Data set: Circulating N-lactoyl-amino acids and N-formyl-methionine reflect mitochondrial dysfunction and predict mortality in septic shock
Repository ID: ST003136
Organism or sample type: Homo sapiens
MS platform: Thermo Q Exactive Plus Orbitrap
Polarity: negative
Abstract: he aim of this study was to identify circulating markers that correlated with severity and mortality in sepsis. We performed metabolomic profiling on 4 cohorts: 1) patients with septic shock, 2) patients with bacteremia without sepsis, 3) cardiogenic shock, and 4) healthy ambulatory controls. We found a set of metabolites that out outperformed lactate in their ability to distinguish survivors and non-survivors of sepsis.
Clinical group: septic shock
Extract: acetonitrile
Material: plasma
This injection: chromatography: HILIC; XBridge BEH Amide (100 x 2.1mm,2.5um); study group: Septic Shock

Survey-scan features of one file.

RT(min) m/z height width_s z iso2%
3.49 248.024 1.4e5 11 - -
3.49 293.055 1.3e5 10 - -
3.49 257.078 9.9e4 10 - -
3.49 295.052 4.5e4 7 - -
3.51 151.040 3.3e5 29 1 -
3.51 164.836 1.3e5 15 - -
3.51 107.050 1.2e5 29 - -
3.53 199.954 9.8e4 28 - -
3.53 188.035 3.5e4 9 - -
3.55 215.015 9.1e5 9 1 38
3.55 198.954 8.1e5 25 - -
3.55 619.289 5.4e5 5 1 -
3.55 599.321 1.8e5 6 1 -
3.55 597.305 1.4e5 5 - -
3.55 621.305 7.0e4 6 - -
3.55 334.144 6.8e4 7 2 -
3.55 99.926 6.1e4 28 - -
3.55 411.108 5.5e4 6 - -
3.55 239.060 5.3e4 9 - -
3.57 278.055 7.4e4 7 - -
3.57 332.077 6.2e4 9 - -
3.59 309.102 7.7e5 5 1 -
3.59 595.289 2.1e5 6 1 -
3.59 529.193 8.9e4 14 - -
3.59 344.157 7.7e4 15 - -
3.59 479.229 5.7e4 6 - -
3.59 156.103 4.0e4 7 - -
3.61 825.840 4.9e5 10 1 33
3.61 180.053 3.8e5 10 - -
3.61 77.016 3.0e5 7 - -
3.61 183.052 8.6e4 10 - -
3.61 789.863 8.2e4 10 - -
3.61 200.951 5.7e4 23 - -
3.61 118.059 5.1e4 10 - -
3.63 243.135 9.4e5 5 1 -
3.63 293.066 3.9e5 9 1 32
3.63 262.620 1.8e5 6 - -
3.63 349.665 8.2e4 6 - -
3.63 526.248 5.3e4 4 - -
3.63 467.265 4.4e4 6 - -
3.63 257.089 4.1e4 6 - -
3.65 350.088 9.7e5 6 1 -
3.65 70.946 8.5e5 21 - -
3.65 128.035 7.5e5 6 - -
3.65 116.035 7.5e5 7 - -
3.65 263.628 4.4e5 6 2 -
3.65 139.985 3.1e5 8 - -
3.65 528.264 2.5e5 6 - -
3.65 197.958 1.7e5 25 - -
3.65 462.177 1.3e5 7 - -
3.65 335.102 8.2e4 8 - -
3.65 840.003 4.1e4 21 - -
3.67 88.004 5.9e5 7 - -
3.67 252.088 3.2e5 6 - -
3.67 134.013 1.7e5 7 - -
3.67 277.096 1.4e5 10 - -
3.67 156.067 1.0e5 13 - -
3.67 242.117 1.0e5 7 - -
3.67 167.035 9.2e4 10 - -
3.67 253.218 8.2e4 17 - -
3.67 106.923 8.2e4 26 - -
3.67 171.066 7.4e4 22 - -
3.67 291.210 6.6e4 10 - -
3.67 91.967 6.1e4 13 - -
3.67 363.166 5.2e4 5 - -
3.67 278.938 4.6e4 23 - -
3.67 355.984 4.4e4 11 - -
3.67 497.659 4.2e4 16 - -
3.67 196.843 3.8e4 21 - -
3.69 127.051 5.3e5 5 - -
3.69 142.973 5.1e5 24 - -
3.69 87.973 4.4e5 25 - -
3.69 137.024 3.4e5 17 - -
3.69 195.976 2.7e5 24 - -
3.69 611.380 2.0e5 8 1 -
3.69 125.946 1.6e5 15 - -
3.69 245.094 1.4e5 4 - -
3.69 197.973 1.4e5 22 - -
3.69 123.949 1.4e5 28 - -
3.69 211.061 1.1e5 10 - -
3.69 108.920 8.9e4 22 - -
3.69 98.036 8.2e4 10 - -
3.69 330.481 6.7e4 15 - -
3.69 329.483 6.0e4 20 - -
3.69 836.675 5.8e4 7 - -
3.69 233.045 5.5e4 8 - -
3.69 138.056 5.3e4 7 - -
3.69 123.045 5.3e4 8 - -
3.69 136.010 4.9e4 5 - -
3.69 696.665 4.4e4 13 - -
3.69 303.980 4.2e4 10 - -
3.69 319.241 3.9e4 7 - -
3.71 72.943 1.0e6 25 - -
3.71 116.035 1.0e6 7 1 -
3.71 286.115 9.8e5 6 2 -
3.71 112.999 6.0e5 10 1 14
3.71 302.115 5.8e5 5 - -
3.71 140.976 5.7e5 25 - -
3.71 264.101 4.8e5 6 - -
3.71 119.045 3.8e5 11 - -
3.71 105.019 3.6e5 11 - -
3.71 159.066 3.1e5 10 - -
3.71 89.970 3.1e5 27 - -
3.71 201.113 2.6e5 7 - -
3.71 187.098 2.6e5 11 - -
3.71 257.176 2.6e5 7 - -
3.71 319.059 2.4e5 5 - -
3.71 74.940 2.3e5 25 - -
3.71 193.979 2.1e5 23 - -
3.71 127.015 1.8e5 18 - -
3.71 517.221 1.6e5 6 - -
3.71 167.066 1.6e5 13 - -
3.71 107.050 1.5e5 8 - -
3.71 288.779 1.5e5 13 - -
3.71 125.036 1.1e5 13 - -
3.71 269.212 1.1e5 18 - -
3.71 121.033 9.7e4 6 - -
3.71 336.160 8.1e4 12 - -
3.71 134.865 7.7e4 52 - -
3.71 90.011 7.7e4 11 - -
3.71 126.056 7.6e4 7 - -
3.71 133.061 7.1e4 10 - -
3.71 328.484 6.9e4 12 - -
3.71 127.943 5.5e4 15 - -
3.71 192.067 5.0e4 7 - -
3.73 112.986 7.8e5 11 - -
3.73 196.029 7.3e5 6 - -
3.73 142.051 7.1e5 13 1 -
3.73 249.044 7.0e5 4 - -
3.73 222.077 6.9e5 5 - -
3.73 79.957 6.8e5 5 - -
3.73 158.082 6.8e5 5 - -
3.73 131.035 6.6e5 12 1 -
3.73 145.051 5.2e5 10 - -
3.73 126.031 4.9e5 18 - -
3.73 255.160 4.8e5 7 - -
3.73 212.037 4.2e5 4 - -
3.73 172.062 3.6e5 6 - -
3.73 285.107 3.4e5 4 - -
3.73 173.082 3.3e5 10 - -
3.73 143.035 3.3e5 6 - -
3.73 144.067 3.2e5 11 - -
3.73 139.017 3.1e5 4 - -
3.73 180.012 2.9e5 4 - -
3.73 196.048 2.8e5 5 - -
3.73 130.051 2.7e5 13 - -
3.73 224.052 2.4e5 5 - -
3.73 188.093 2.4e5 4 - -
3.73 108.030 2.3e5 11 - -
3.73 112.015 2.2e5 16 - -
3.73 327.072 2.0e5 5 - -
3.73 217.035 2.0e5 5 - -
3.73 240.984 1.8e5 5 - -
3.73 347.048 1.6e5 5 - -
3.73 309.055 1.5e5 6 - -
3.73 123.048 1.4e5 13 - -
3.73 128.040 1.2e5 6 - -
3.73 161.082 1.1e5 5 - -
3.73 142.026 1.1e5 8 - -
3.73 157.062 1.1e5 11 - -
3.73 114.056 9.6e4 11 - -
3.73 120.049 8.0e4 14 - -
3.73 130.023 7.8e4 8 - -
3.73 156.030 7.5e4 12 - -
3.73 157.051 7.4e4 21 - -
3.73 138.020 6.7e4 18 - -
3.73 297.243 5.9e4 12 - -
3.73 127.040 4.0e4 11 - -
3.73 170.046 3.8e4 10 - -
3.75 195.033 7.7e5 7 - -
3.75 94.981 7.2e5 5 - -
3.75 105.053 6.9e5 5 - -
3.75 129.056 6.3e5 26 1 -
3.75 144.030 5.8e5 5 - -
3.75 183.139 5.7e5 5 - -
3.75 159.030 5.1e5 5 - -
3.75 129.036 5.1e5 5 - -
3.75 103.044 5.0e5 5 - -
3.75 449.112 4.3e5 5 - -
3.75 283.264 4.3e5 17 1 -
3.75 99.045 3.8e5 5 - -
3.75 281.249 3.6e5 16 1 -
3.75 103.043 3.6e5 5 - -
3.75 326.088 3.5e5 6 - -
3.75 279.233 3.2e5 13 1 -
3.75 234.081 3.2e5 5 - -
3.75 253.145 3.1e5 12 - -
3.75 93.997 2.8e5 4 - -
3.75 106.981 2.7e5 5 - -
3.75 186.114 2.6e5 5 - -
3.75 204.070 2.3e5 4 - -
3.75 85.030 2.2e5 11 - -
3.75 284.991 1.9e5 10 - -
3.75 253.083 1.9e5 5 - -
3.75 145.014 1.8e5 7 - -
3.75 275.094 1.7e5 5 - -
3.75 103.036 1.7e5 5 - -
3.75 112.040 1.6e5 16 - -
3.75 269.176 1.2e5 5 - -
3.75 103.075 1.2e5 5 - -
